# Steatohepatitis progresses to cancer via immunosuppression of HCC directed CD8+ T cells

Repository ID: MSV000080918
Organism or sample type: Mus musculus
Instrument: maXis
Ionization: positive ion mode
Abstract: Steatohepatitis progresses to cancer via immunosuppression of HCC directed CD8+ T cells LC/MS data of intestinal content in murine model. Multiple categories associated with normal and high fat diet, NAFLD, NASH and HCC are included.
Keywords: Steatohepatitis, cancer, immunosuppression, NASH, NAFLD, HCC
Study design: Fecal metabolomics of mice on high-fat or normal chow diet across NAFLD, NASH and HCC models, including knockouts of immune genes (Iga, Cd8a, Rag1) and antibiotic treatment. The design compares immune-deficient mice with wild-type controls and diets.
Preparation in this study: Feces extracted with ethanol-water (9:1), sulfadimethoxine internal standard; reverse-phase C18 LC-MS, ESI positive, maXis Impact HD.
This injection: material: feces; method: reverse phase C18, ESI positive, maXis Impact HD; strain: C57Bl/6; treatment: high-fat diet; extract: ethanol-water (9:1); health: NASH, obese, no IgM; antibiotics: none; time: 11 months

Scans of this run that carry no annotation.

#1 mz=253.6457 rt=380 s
245.1413 28; 244.1434 18; 242.1373 56; 235.7757 19; 233.1313 54; 229.0804 15; 224.1271 100; 217.0768 15; 215.1236 16; 214.1209 16; 202.1317 17; 195.1327 20; 193.1093 18; 191.1734 19; 179.1477 22; 178.0692 17; 176.0821 22; 171.0151 16; 170.0172 16; 169.0720 18; 167.0390 22; 159.1148 19; 158.0765 22; 143.0882 23; 142.0811 16; 141.0190 15; 140.0600 17; 97.0653 15

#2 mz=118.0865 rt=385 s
118.0872 100; 100.0425 12

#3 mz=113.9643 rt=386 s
113.9640 100; 109.0156 40; 99.9593 14

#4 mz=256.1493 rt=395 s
254.1398 12; 245.1402 51; 242.1363 38; 237.0658 13; 233.1333 86; 232.1174 20; 226.1878 14; 225.1315 12; 224.1265 100; 215.1188 35; 213.1692 13; 206.1181 28; 197.1091 11; 196.0923 12; 195.1381 12; 191.1048 21; 183.0849 10; 170.0747 14; 164.0785 23; 163.0661 11; 159.0328 13; 153.0707 13; 143.0724 13; 133.0824 14; 123.1217 12; 119.0879 11; 106.0734 13; 81.0693 23

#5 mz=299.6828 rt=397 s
286.1759 13; 283.1641 12; 280.2655 20; 276.1248 15; 268.1499 27; 265.8572 11; 265.1538 49; 257.1518 10; 256.8946 10; 256.1523 100; 250.1510 17; 247.1449 23; 237.1525 12; 233.1356 11; 230.1412 14; 229.1343 42; 224.1310 21; 221.1404 11; 213.1161 15; 197.1174 10; 196.1028 11; 173.1552 12; 159.1210 14; 151.1147 9; 151.0656 11; 133.0993 13; 129.0953 9; 81.0712 9

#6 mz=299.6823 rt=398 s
290.1420 14; 286.1731 40; 282.2743 16; 280.2108 22; 277.1756 35; 274.1697 17; 265.1604 92; 259.1631 12; 258.1303 12; 256.1816 12; 256.1481 100; 249.0548 13; 248.1599 15; 247.1447 25; 243.1645 11; 238.1476 24; 232.1518 21; 225.1426 13; 220.1383 12; 215.1217 27; 211.0630 11; 175.1158 11; 151.1154 14; 147.1210 16; 145.1020 16; 135.1200 13; 127.0493 12; 91.0541 15

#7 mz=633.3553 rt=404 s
633.3575 100; 631.4286 3; 631.3335 2; 614.3784 2; 539.2930 2; 456.3144 2; 396.2379 2; 357.2749 2; 343.0975 2; 318.3021 8; 309.2278 2; 305.1794 2; 279.0675 2; 274.1165 2; 269.1341 2; 243.1826 2; 213.0555 2; 203.1171 3; 183.0661 2; 164.0388 5; 159.1153 2; 148.0976 2; 145.1042 2; 144.1035 4; 133.0987 3; 131.0895 2; 130.0860 5; 117.0679 3

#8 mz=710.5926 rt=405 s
319.3070 23; 318.3020 100; 300.2923 13; 282.2829 13

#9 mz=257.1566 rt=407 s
255.1516 8; 246.1486 58; 243.1430 35; 237.1449 36; 235.1047 8; 234.1398 100; 233.1279 10; 227.1277 9; 226.1432 8; 225.1339 96; 216.1233 9; 207.1245 12; 197.1039 16; 193.1017 9; 191.1066 7; 184.0974 14; 178.0951 16; 177.0905 15; 171.0876 10; 170.0773 16; 161.1343 10; 147.1184 9; 144.0650 18; 137.0531 12; 107.0855 21; 95.0869 7; 94.0741 8; 81.0656 8

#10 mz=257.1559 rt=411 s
255.1618 10; 246.1503 48; 245.1040 8; 243.1374 13; 241.0749 8; 237.1414 23; 234.1396 82; 233.1329 9; 228.1410 8; 227.1292 8; 225.1349 100; 217.0773 8; 216.1296 25; 207.1256 11; 197.1054 11; 190.0988 10; 188.2155 8; 184.0951 17; 178.0943 9; 177.0860 14; 170.0785 14; 156.0651 9; 151.0703 8; 109.1003 10; 107.0856 17; 95.0852 20; 83.0836 12; 81.0696 22

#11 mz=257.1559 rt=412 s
255.1556 7; 246.1501 57; 243.1434 15; 237.1463 13; 237.0854 8; 234.1389 100; 233.1335 20; 231.0942 8; 225.1352 78; 217.0767 8; 216.1299 21; 207.1206 14; 204.1152 7; 197.0952 7; 184.0952 13; 178.0957 8; 177.0873 22; 171.0846 9; 170.0790 9; 164.0802 11; 147.1201 14; 143.0584 7; 137.0550 7; 135.1176 7; 121.1011 14; 109.1020 19; 95.0859 7; 79.0525 7

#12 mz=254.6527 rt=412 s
252.0990 6; 246.1508 27; 243.1419 17; 237.1371 8; 234.1413 100; 234.1015 6; 233.1294 10; 225.1345 87; 224.0280 9; 217.1555 8; 217.0773 11; 216.1335 26; 206.0364 7; 205.0978 7; 198.1240 6; 197.1030 21; 193.1192 6; 184.0948 15; 182.0931 10; 178.0957 11; 171.0925 7; 170.0770 8; 168.0680 7; 151.0539 6; 148.0880 6; 144.0593 11; 121.1028 9; 107.0859 7

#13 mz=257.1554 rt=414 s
253.1150 9; 249.1172 7; 246.1508 31; 243.1463 12; 239.0959 6; 237.1447 18; 235.1382 9; 234.1396 100; 228.1389 10; 225.1329 98; 216.1298 13; 207.1210 10; 204.1086 7; 197.1080 7; 191.0992 11; 189.0459 8; 184.0962 10; 178.0917 9; 170.0822 6; 169.0719 8; 151.0721 9; 147.1147 10; 134.0524 7; 121.1014 10; 107.0849 9; 95.0838 16; 94.0728 9; 93.0687 15

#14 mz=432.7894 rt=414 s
431.2478 63; 422.2840 9; 421.7820 31; 421.2795 74; 414.2419 10; 413.2770 9; 413.2406 39; 412.7771 30; 412.2766 81; 403.7699 11; 403.2698 28; 396.2293 7; 395.2254 10; 394.2621 8; 359.2885 5; 358.2803 22; 357.2805 100; 275.2016 5; 247.1719 5; 243.2142 6; 215.1801 6; 161.1327 8; 147.1184 5; 119.0859 4

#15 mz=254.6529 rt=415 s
253.1117 6; 246.1502 10; 237.1648 6; 234.1411 100; 233.1302 6; 225.1326 63; 219.1463 6; 216.1275 12; 213.1741 5; 207.0515 8; 203.0583 6; 199.0582 7; 197.1007 19; 191.1081 6; 184.0966 6; 175.1544 6; 170.0792 10; 164.0762 5; 149.1325 7; 137.0607 5; 133.1059 6; 119.0154 5; 107.0861 9; 95.0849 10; 93.0703 7; 83.0835 7; 81.0692 10; 79.0545 7

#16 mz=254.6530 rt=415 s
253.1063 10; 246.1475 11; 243.1441 18; 240.1516 9; 237.1494 18; 234.1399 100; 233.1325 17; 225.1339 91; 225.0890 9; 216.1285 25; 207.1232 24; 204.1134 13; 201.0482 11; 197.1015 9; 178.0928 19; 177.0672 9; 171.0884 24; 170.0828 13; 166.0789 10; 161.1308 9; 151.0729 19; 144.0658 15; 137.0552 9; 136.0655 16; 109.1031 11; 107.0825 9; 83.0831 16; 81.0675 16

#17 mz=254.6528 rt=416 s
253.1078 5; 246.1488 27; 245.8524 5; 245.1285 4; 243.1456 21; 242.1409 4; 239.1071 5; 237.1470 12; 234.1388 100; 233.1337 24; 227.8027 5; 225.1342 55; 216.1274 8; 203.1014 5; 201.1633 7; 188.0984 4; 184.0943 11; 178.0928 6; 177.0874 6; 157.0737 7; 154.0654 7; 143.0559 5; 135.1173 9; 121.1057 5; 95.0852 10; 93.0688 9

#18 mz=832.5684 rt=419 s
441.2819 20; 440.2783 100; 438.2011 9; 437.1938 23; 422.2711 6; 401.3050 6; 358.2845 10; 357.2819 17; 300.2640 8; 299.2605 41

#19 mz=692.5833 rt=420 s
375.2936 4; 358.2802 5; 357.2788 20; 301.2933 25; 300.2906 100; 299.1990 6; 283.2834 17; 282.2805 94; 264.2707 4; 252.2711 8

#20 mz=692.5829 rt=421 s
357.2769 17; 301.2932 14; 300.2908 89; 283.2843 26; 282.2807 100; 264.2658 5

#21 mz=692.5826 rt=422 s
689.4756 5; 689.4240 5; 671.4554 4; 359.2870 5; 357.2802 20; 301.2925 11; 300.2913 100; 283.2837 17; 282.2804 90; 252.2741 8; 213.1409 4; 209.1523 6

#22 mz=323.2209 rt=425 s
323.2212 100; 321.2547 15; 313.1793 13; 304.6746 12; 297.1108 9; 293.1401 8; 291.2023 7; 290.1388 12; 285.2117 8; 279.2303 8; 267.2278 11; 265.2497 18; 259.2148 7; 255.2073 11; 251.1361 8; 247.1198 11; 245.2340 9; 242.1566 9; 233.1163 11; 213.0813 12; 192.1096 8; 185.0443 9; 181.1257 14; 171.1409 10; 167.0998 14; 156.8932 10; 133.0704 16; 104.0710 10

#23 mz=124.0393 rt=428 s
124.0867 16; 124.0397 100; 123.0954 5; 123.0770 3; 123.0569 16

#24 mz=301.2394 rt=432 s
301.2371 25; 299.2586 20; 299.2351 12; 291.1393 12; 290.1633 13; 287.9546 12; 285.2937 27; 284.3001 100; 283.2249 16; 282.2805 86; 282.2426 11; 280.1419 14; 279.2188 13; 254.2463 12; 239.1334 11; 235.1244 12; 231.1190 10; 228.1238 11; 227.1995 24; 210.1938 18; 191.1833 12; 159.1166 15; 151.1432 12; 125.0974 12; 121.1039 39; 109.0956 11; 95.0767 10; 93.0700 27

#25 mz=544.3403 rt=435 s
544.3412 62; 542.3190 5; 541.2812 5; 537.8687 6; 499.2642 5; 459.3500 5; 428.1728 5; 426.2446 5; 415.2109 5; 361.2722 11; 344.2685 6; 337.2825 6; 335.1682 5; 302.1422 7; 296.2338 5; 290.0424 5; 226.1413 5; 208.0914 5; 205.1148 5; 184.0743 100; 169.0924 5; 163.1526 8; 150.0010 7; 149.1333 5; 148.0046 5; 132.1002 6; 125.0010 10; 107.0843 9

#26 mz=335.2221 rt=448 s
335.2209 100; 333.2056 40; 328.6790 4; 317.2136 4; 314.3626 4; 298.1830 3; 298.1379 5; 279.1580 6; 270.0950 4; 265.1626 4; 235.1516 4; 229.1120 4; 226.0887 4; 225.2324 4; 207.0253 4; 206.1524 3; 202.1057 3; 197.0385 3; 193.1829 4; 191.1159 9; 186.0189 5; 175.0989 4; 149.1147 3; 149.0164 4; 147.1195 4; 131.0882 4; 123.1161 3; 121.0981 4

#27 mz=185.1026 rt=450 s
185.1040 100; 181.9506 9; 178.0841 9; 176.0985 25; 175.0282 6; 167.0216 10; 165.9894 8; 163.0199 13; 162.0701 8; 162.0045 12; 156.0690 21; 156.0273 11; 153.9559 10; 149.0071 7; 148.9859 10; 147.1176 7; 135.1204 6; 133.0995 8; 115.0560 8; 114.9723 15; 110.1091 5; 109.1068 10; 93.0710 8; 90.9617 11

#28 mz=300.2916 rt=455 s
300.2917 100; 285.1398 5; 282.2817 17; 281.1599 7; 270.2759 15; 268.9143 8; 268.1489 5; 265.1249 7; 263.2340 7; 255.2095 7; 255.0969 7; 240.2332 7; 229.9374 8; 225.1872 7; 224.9322 5; 217.0997 7; 189.1641 6; 185.0840 6; 184.0764 6; 179.0369 7; 173.1339 5; 143.0846 6; 138.0341 9; 133.1005 13; 117.0285 5; 97.1039 10; 95.0821 10; 86.0782 6

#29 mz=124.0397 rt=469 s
124.0405 100; 114.8413 4

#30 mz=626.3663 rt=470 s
626.3680 100; 624.4432 5; 623.3876 9; 622.9084 5; 608.3583 8; 606.3823 8; 590.3464 5; 535.3220 13; 534.3269 22; 497.7829 5; 427.1691 5; 390.2784 5; 311.2315 6; 310.3080 7; 293.3039 17; 292.3023 45; 287.0753 12; 286.0705 60; 268.0656 7; 255.0725 5; 243.0253 11; 225.0226 8; 171.0122 8; 166.0399 5; 149.0920 4; 142.0203 5; 132.1051 5; 91.0578 5

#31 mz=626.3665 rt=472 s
626.3679 100; 624.4393 5; 624.3726 5; 624.3226 7; 608.3580 5; 570.3271 5; 535.3618 7; 534.3231 18; 528.3587 5; 478.3486 5; 471.3947 4; 391.2771 5; 390.2829 8; 337.2168 5; 310.3103 5; 308.2664 4; 292.3013 47; 287.0728 4; 286.0695 62; 282.1919 4; 265.3318 4; 246.1923 4; 243.0294 16; 230.1973 4; 208.1373 5; 207.0104 6; 161.0908 5; 86.0565 4

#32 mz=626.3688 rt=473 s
626.3723 95; 624.3890 12; 623.3231 11; 587.4180 8; 534.3207 39; 506.2490 9; 499.2884 8; 434.1047 8; 420.1235 8; 409.3625 14; 409.2248 9; 367.3414 13; 358.2101 10; 313.1932 8; 311.3198 16; 306.2927 9; 293.3190 10; 292.3007 69; 286.0723 100; 271.1627 9; 234.0752 8; 215.1212 9; 213.0508 8; 207.0100 24; 190.0672 9; 184.0790 12; 155.0125 13; 140.0666 9

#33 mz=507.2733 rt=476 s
507.2722 100; 505.4078 7; 505.3445 17; 505.2920 4; 504.3457 6; 504.2883 4; 491.3764 5; 489.3705 7; 485.2655 3; 471.3452 10; 453.3161 4; 433.2364 8; 391.2844 4; 336.2875 5; 314.2862 4; 313.2728 21; 278.2168 3; 277.2143 4; 271.1268 4; 269.1907 4; 215.1459 3; 205.1596 4; 195.0041 24; 186.0240 5; 184.0754 13; 176.9902 4; 135.1190 6; 104.1055 7

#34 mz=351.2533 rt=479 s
351.2512 100; 349.2607 7; 349.2267 6; 349.1902 5; 334.3381 6; 333.2288 7; 327.6529 7; 305.1655 5; 297.1148 5; 296.2018 7; 290.9829 5; 281.1422 7; 278.1930 5; 278.1440 6; 269.1556 6; 264.1897 6; 262.2226 5; 246.9928 5; 233.0759 5; 205.1161 5; 199.8080 8; 163.1172 5; 157.0212 6; 153.0278 5; 149.1350 7; 121.1016 5; 121.0623 6; 95.0856 6

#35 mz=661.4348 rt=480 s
661.4420 23; 339.2914 8; 317.2110 4; 230.1595 14; 229.1561 100; 147.1163 4

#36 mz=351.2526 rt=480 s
351.2526 100; 349.3286 8; 349.2696 13; 348.8451 6; 332.2181 6; 327.1980 8; 325.1325 8; 317.1031 15; 309.2652 5; 308.9545 7; 299.1614 7; 292.8445 8; 270.9395 4; 254.9226 13; 245.0913 5; 242.1227 9; 228.9157 7; 213.1653 7; 162.9991 7; 141.0694 7; 137.0533 11; 133.1016 8; 133.0618 6; 123.1170 9; 112.0741 11; 105.0724 11; 95.0770 7; 79.0526 10

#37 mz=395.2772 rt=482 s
395.2784 100; 393.2626 10; 380.2812 6; 363.2735 7; 347.8536 5; 337.3272 5; 330.6719 6; 327.6833 5; 305.2760 7; 302.0617 7; 301.2876 5; 299.1625 6; 273.1880 6; 264.2730 8; 261.0014 5; 251.2110 8; 227.1862 6; 225.1627 6; 207.1750 5; 201.1620 8; 199.0737 5; 193.1623 7; 177.1669 6; 142.9930 7; 127.0357 5; 126.9435 6; 85.1023 6; 81.0685 5

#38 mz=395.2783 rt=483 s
395.2756 100; 393.2931 7; 380.2711 3; 377.2738 3; 375.2668 4; 357.2663 4; 357.2468 3; 354.1983 3; 352.3057 3; 350.2049 3; 335.1613 3; 312.7542 3; 311.2463 3; 298.0887 4; 291.2006 3; 282.1626 3; 273.0717 4; 259.2025 3; 248.1286 3; 235.1489 4; 217.2023 4; 156.0444 4; 148.9859 4; 124.1126 3; 108.0102 3; 93.0678 3; 85.0638 3; 85.0281 3

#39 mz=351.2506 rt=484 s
351.2502 100; 349.2878 16; 349.1793 8; 343.2021 11; 340.9960 10; 337.1106 11; 333.2448 14; 331.0872 12; 313.1905 8; 312.0338 11; 310.9493 11; 293.1931 15; 274.2266 12; 264.3245 14; 261.1289 11; 260.0343 14; 240.1634 14; 209.0527 16; 205.1434 12; 197.0978 12; 182.1113 8; 157.1630 9; 150.0693 10; 149.1071 18; 145.0217 14; 133.0307 16; 126.0266 9; 115.0271 12

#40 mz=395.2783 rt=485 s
395.2786 100; 393.2177 4; 377.2798 5; 375.2897 7; 353.1803 12; 325.1731 5; 321.2590 4; 314.1023 5; 313.0931 7; 312.2352 4; 291.0909 5; 264.2696 6; 263.2015 5; 255.1250 3; 246.1360 3; 240.0428 3; 223.1664 6; 219.1526 5; 217.0718 4; 211.1286 4; 167.1061 4; 166.0153 4; 161.1318 5; 143.1077 4; 139.0860 5; 131.0854 8; 109.0935 5; 97.1006 3

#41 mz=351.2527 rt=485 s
351.2531 100; 336.9540 6; 333.1164 7; 332.1841 8; 331.2039 6; 315.1788 8; 313.2296 7; 305.2494 7; 296.0560 9; 295.1610 11; 290.2276 7; 287.8389 9; 285.1189 9; 281.0864 7; 247.0876 12; 244.0644 5; 229.0590 10; 228.0117 7; 220.0126 8; 215.1769 7; 208.9094 13; 179.0037 11; 177.1252 8; 164.1472 7; 153.0681 8; 148.0099 8; 135.1221 8; 108.0753 9

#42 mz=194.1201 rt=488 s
194.1211 100; 177.0950 19; 176.1074 11; 167.9717 9; 164.9830 15; 135.0452 29; 131.0010 7; 108.0548 8; 102.9474 10

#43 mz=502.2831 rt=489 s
500.3809 7; 500.3080 22; 499.3630 25; 499.3101 29; 499.2678 7; 487.2484 9; 484.3625 7; 483.3258 12; 480.2771 9; 479.2664 56; 475.1984 14; 469.2990 8; 456.2789 8; 452.2805 28; 451.2797 100; 434.2734 12; 433.2679 63; 415.9269 8; 415.2499 29; 397.2445 18; 359.2977 15; 275.1660 13; 240.1010 16; 208.1842 8; 184.0751 12; 151.0746 8; 104.1107 9; 94.0392 7

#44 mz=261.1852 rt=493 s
261.1868 100; 258.1161 8; 257.1066 20; 249.1520 10; 245.2250 10; 244.1477 10; 240.1108 14; 201.0421 12; 188.9761 10; 137.0297 10; 121.0401 12; 85.0984 13

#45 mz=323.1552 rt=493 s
321.2405 19; 315.2791 4; 313.1698 4; 296.1584 13; 295.1593 100; 290.1712 4; 277.1466 8; 247.0517 4; 239.0991 4; 95.0871 4; 88.0348 4

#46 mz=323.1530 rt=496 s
315.2073 6; 303.1910 6; 296.1554 8; 295.1599 100; 281.1620 7; 279.2290 5; 278.1579 5; 277.1511 15; 246.9881 6; 244.0957 10; 236.1358 5; 231.1002 7; 219.0861 5; 211.0941 5; 211.0413 6; 209.1228 5; 198.7707 7; 184.0426 10; 181.1292 6; 175.0432 7; 151.0756 5; 149.1245 5; 149.0976 7; 147.1076 9; 144.9795 5; 136.9369 5; 124.9909 5; 118.0058 7

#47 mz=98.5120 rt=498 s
87.0633 33; 87.0306 53; 87.0046 100; 80.9744 49

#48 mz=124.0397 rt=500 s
124.0396 100; 106.0259 2

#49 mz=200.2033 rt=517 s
200.2042 100; 179.1754 5; 176.9566 5; 172.1141 3; 135.0491 5; 113.9654 4; 95.0861 8; 82.0664 6

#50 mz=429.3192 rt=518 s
429.3214 100; 427.3591 11; 387.2003 10; 376.2398 6; 371.1723 7; 367.2352 6; 366.2975 39; 361.1979 7; 358.2371 12; 357.2322 19; 345.2457 8; 340.2293 17; 339.2242 19; 321.2069 10; 320.2975 7; 316.1346 9; 307.2401 6; 267.1712 7; 241.1984 8; 201.1285 6; 193.1603 7; 175.0186 7; 166.0520 30; 165.9850 7; 165.1638 8; 159.1216 6; 149.0144 6; 121.0300 6

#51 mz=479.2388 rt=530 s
477.3535 25; 477.3196 35; 477.2283 18; 476.3344 16; 476.3029 22; 462.3704 16; 459.3160 15; 443.3493 23; 433.2397 18; 431.3422 18; 428.2069 16; 425.3443 16; 385.2298 36; 350.9315 19; 329.2433 15; 310.1342 34; 290.7675 17; 282.1352 15; 265.1104 16; 263.1290 55; 247.0340 16; 193.1245 17; 179.1031 17; 165.0905 100; 163.0774 17; 159.1185 26; 141.0146 23; 109.0976 20
